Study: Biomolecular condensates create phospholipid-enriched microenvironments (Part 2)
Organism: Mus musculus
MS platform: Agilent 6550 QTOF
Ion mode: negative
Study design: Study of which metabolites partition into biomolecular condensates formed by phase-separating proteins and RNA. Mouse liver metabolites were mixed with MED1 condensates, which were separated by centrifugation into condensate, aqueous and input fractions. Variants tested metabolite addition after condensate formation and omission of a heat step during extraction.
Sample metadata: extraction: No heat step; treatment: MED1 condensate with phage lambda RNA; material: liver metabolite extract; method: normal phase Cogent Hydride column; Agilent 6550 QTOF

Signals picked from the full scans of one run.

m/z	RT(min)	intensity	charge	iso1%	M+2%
692.339	1.27	2.6e4	-	-	-
682.278	1.27	1.9e4	-	-	-
955.989	1.27	1.4e4	-	-	-
365.246	1.27	1.1e4	-	-	-
608.246	1.29	4.6e4	-	-	-
935.310	1.29	3.4e4	1	67	-
809.562	1.29	3.1e4	1	61	-
742.332	1.29	3.0e4	-	-	-
821.524	1.29	1.9e4	-	-	-
807.540	1.29	1.6e4	-	-	-
272.002	1.29	1.4e4	-	-	-
445.008	1.29	1.1e4	-	-	-
702.263	1.30	2.7e4	-	-	-
730.294	1.30	2.5e4	-	-	-
137.025	1.30	2.3e4	-	-	-
931.036	1.30	1.6e4	-	-	-
915.035	1.30	1.2e4	-	-	-
819.026	1.30	1.2e4	-	-	-
913.035	1.30	1.2e4	-	-	-
847.028	1.30	1.1e4	-	-	-
302.010	1.30	1.1e4	-	-	-
405.009	1.32	2.3e4	-	-	-
535.340	1.32	2.2e4	-	-	-
407.007	1.32	2.0e4	-	-	-
403.009	1.32	1.8e4	-	-	-
385.010	1.32	1.2e4	-	-	-
222.984	1.32	1.1e4	-	-	-
845.025	1.32	1.1e4	-	-	-
564.345	1.33	3.9e4	-	-	-
389.270	1.33	3.4e4	-	-	-
549.356	1.33	2.9e4	-	-	-
196.987	1.33	1.4e4	-	-	-
803.026	1.33	1.3e4	-	-	-
331.002	1.33	1.1e4	-	-	-
595.449	1.35	3.6e4	-	-	-
267.013	1.35	2.2e4	-	-	-
394.985	1.35	1.4e4	-	-	-
207.004	1.35	1.4e4	-	-	-
481.010	1.35	1.3e4	-	-	-
487.427	1.37	2.1e4	-	-	-
515.458	1.37	1.7e4	-	-	-
529.475	1.37	1.7e4	-	-	-
292.993	1.37	1.6e4	-	-	-
1130.828	1.37	1.1e4	-	-	-
138.891	1.37	1.1e4	-	-	-
484.015	1.37	1.0e4	-	-	-
599.476	1.39	3.9e4	-	-	-
419.231	1.39	3.7e4	-	-	-
451.284	1.39	3.4e4	-	-	-
390.241	1.40	4.3e4	-	-	-
426.216	1.40	2.1e4	-	-	-
275.022	1.40	1.7e4	-	-	-
373.997	1.42	1.8e4	-	-	-
138.020	1.44	4.4e4	-	-	-
397.332	1.44	2.8e4	-	-	-
352.009	1.44	1.7e4	-	-	-
585.009	1.44	1.5e4	-	-	-
325.000	1.44	1.4e4	-	-	-
515.013	1.44	1.3e4	-	-	-
297.244	1.45	4.5e4	-	-	-
369.301	1.45	3.6e4	-	-	-
389.247	1.45	3.2e4	-	-	-
358.998	1.45	3.1e4	-	-	-
391.256	1.45	2.5e4	-	-	-
383.316	1.45	2.4e4	-	-	-
270.208	1.45	1.9e4	-	-	-
520.020	1.45	1.9e4	-	-	-
452.998	1.45	1.8e4	-	-	-
506.014	1.45	1.8e4	-	-	-
393.988	1.45	1.4e4	-	-	-
547.011	1.45	1.4e4	-	-	-
635.017	1.45	1.3e4	-	-	-
375.001	1.45	1.2e4	-	-	-
865.030	1.45	1.1e4	-	-	-
309.172	1.47	4.5e4	-	-	-
157.124	1.47	3.9e4	-	-	-
376.989	1.47	3.4e4	-	-	-
341.270	1.47	3.2e4	-	-	-
355.285	1.47	2.7e4	-	-	-
535.247	1.47	2.7e4	-	-	-
527.318	1.47	1.7e4	-	-	-
573.010	1.47	1.6e4	-	-	-
535.004	1.47	1.6e4	-	-	-
503.008	1.47	1.4e4	-	-	-
318.999	1.47	1.4e4	-	-	-
477.000	1.47	1.4e4	-	-	-
659.019	1.47	1.3e4	-	-	-
415.005	1.47	1.3e4	-	-	-
337.005	1.47	1.3e4	-	-	-
402.009	1.47	1.2e4	-	-	-
522.018	1.47	1.2e4	-	-	-
516.017	1.47	1.1e4	-	-	-
551.242	1.48	3.8e4	-	-	-
313.239	1.48	3.4e4	-	-	-
253.051	1.48	3.0e4	-	-	-
121.030	1.48	2.7e4	-	-	-
327.254	1.48	2.7e4	-	-	-
269.140	1.48	2.5e4	-	-	-
491.003	1.48	2.2e4	-	-	-
373.007	1.48	2.1e4	-	-	-
299.223	1.48	2.1e4	-	-	-
268.992	1.48	1.8e4	-	-	-
471.008	1.48	1.4e4	-	-	-
439.008	1.48	1.3e4	-	-	-
553.242	1.48	1.3e4	-	-	-
386.284	1.50	4.2e4	-	-	-
285.207	1.50	2.4e4	-	-	-
485.001	1.50	2.2e4	-	-	-
517.006	1.50	1.9e4	-	-	-
599.490	1.50	1.6e4	-	-	-
509.004	1.50	1.6e4	-	-	-
271.192	1.50	1.4e4	-	-	-
725.023	1.50	1.3e4	-	-	-
350.010	1.50	1.2e4	-	-	-
411.009	1.50	1.2e4	-	-	-
434.013	1.50	1.2e4	-	-	-
375.003	1.50	1.2e4	-	-	-
616.023	1.50	1.1e4	-	-	-
212.983	1.52	2.3e4	-	-	-
280.990	1.52	1.7e4	-	-	-
289.005	1.52	1.4e4	-	-	-
777.026	1.52	1.3e4	-	-	-
234.005	1.52	1.2e4	-	-	-
361.007	1.52	1.2e4	-	-	-
137.892	1.53	4.2e4	-	-	-
554.274	1.53	2.3e4	-	-	-
435.005	1.53	2.2e4	-	-	-
210.986	1.53	2.2e4	-	-	-
467.006	1.53	2.1e4	-	-	-
455.009	1.53	1.8e4	-	-	-
393.998	1.53	1.7e4	-	-	-
416.088	1.53	1.4e4	-	-	-
461.011	1.53	1.4e4	-	-	-
347.998	1.53	1.4e4	-	-	-
477.005	1.53	1.3e4	-	-	-
222.985	1.53	1.1e4	-	-	-
436.282	1.55	3.2e4	-	-	-
218.965	1.55	2.3e4	-	-	-
417.008	1.55	2.3e4	-	-	-
267.010	1.55	2.1e4	-	-	-
525.021	1.55	1.9e4	-	-	-
585.536	1.55	1.8e4	-	-	-
435.083	1.55	1.8e4	-	-	-
353.003	1.55	1.7e4	-	-	-
307.103	1.55	1.7e4	-	-	-
292.998	1.55	1.6e4	-	-	-
351.011	1.55	1.5e4	-	-	-
274.998	1.55	1.4e4	-	-	-
384.013	1.55	1.3e4	-	-	-
236.998	1.55	1.3e4	-	-	-
389.005	1.55	1.3e4	-	-	-
247.094	1.55	1.3e4	-	-	-
775.024	1.55	1.3e4	-	-	-
321.004	1.55	1.3e4	-	-	-
365.010	1.55	1.2e4	-	-	-
270.004	1.55	1.2e4	-	-	-
466.016	1.55	1.2e4	-	-	-
299.004	1.55	1.2e4	-	-	-
817.029	1.55	1.1e4	-	-	-
839.028	1.55	1.1e4	-	-	-
392.007	1.55	1.1e4	-	-	-
526.021	1.55	1.1e4	-	-	-
303.006	1.55	1.1e4	-	-	-
437.138	1.57	4.2e4	-	-	-
375.984	1.57	2.4e4	-	-	-
426.993	1.57	2.0e4	-	-	-
165.020	1.57	1.8e4	-	-	-
154.999	1.57	1.7e4	-	-	-
287.001	1.57	1.6e4	-	-	-
439.136	1.57	1.6e4	-	-	-
771.600	1.57	1.6e4	-	-	-
627.581	1.57	1.5e4	-	-	-
326.025	1.57	1.5e4	-	-	-
447.007	1.57	1.4e4	-	-	-
452.277	1.57	1.3e4	-	-	-
445.007	1.57	1.3e4	-	-	-
285.999	1.57	1.3e4	-	-	-
138.985	1.57	1.2e4	-	-	-
313.004	1.57	1.2e4	-	-	-
332.013	1.57	1.2e4	-	-	-
262.016	1.58	2.5e4	-	-	-
94.925	1.58	2.1e4	-	-	-
431.088	1.58	2.0e4	-	-	-
235.999	1.58	1.8e4	-	-	-
641.599	1.58	1.6e4	-	-	-
399.181	1.58	1.3e4	-	-	-
416.018	1.58	1.2e4	-	-	-
335.006	1.58	1.2e4	-	-	-
92.928	1.60	3.0e4	-	-	-
381.182	1.60	2.2e4	-	-	-
434.268	1.60	1.9e4	-	-	-
457.220	1.60	1.6e4	-	-	-
669.631	1.60	1.5e4	-	-	-
173.057	1.60	1.4e4	-	-	-
655.614	1.60	1.4e4	-	-	-
697.662	1.60	1.2e4	-	-	-
529.474	1.60	1.2e4	-	-	-
785.028	1.60	1.0e4	-	-	-
110.899	1.62	4.5e4	-	-	-
317.041	1.62	3.6e4	-	-	-
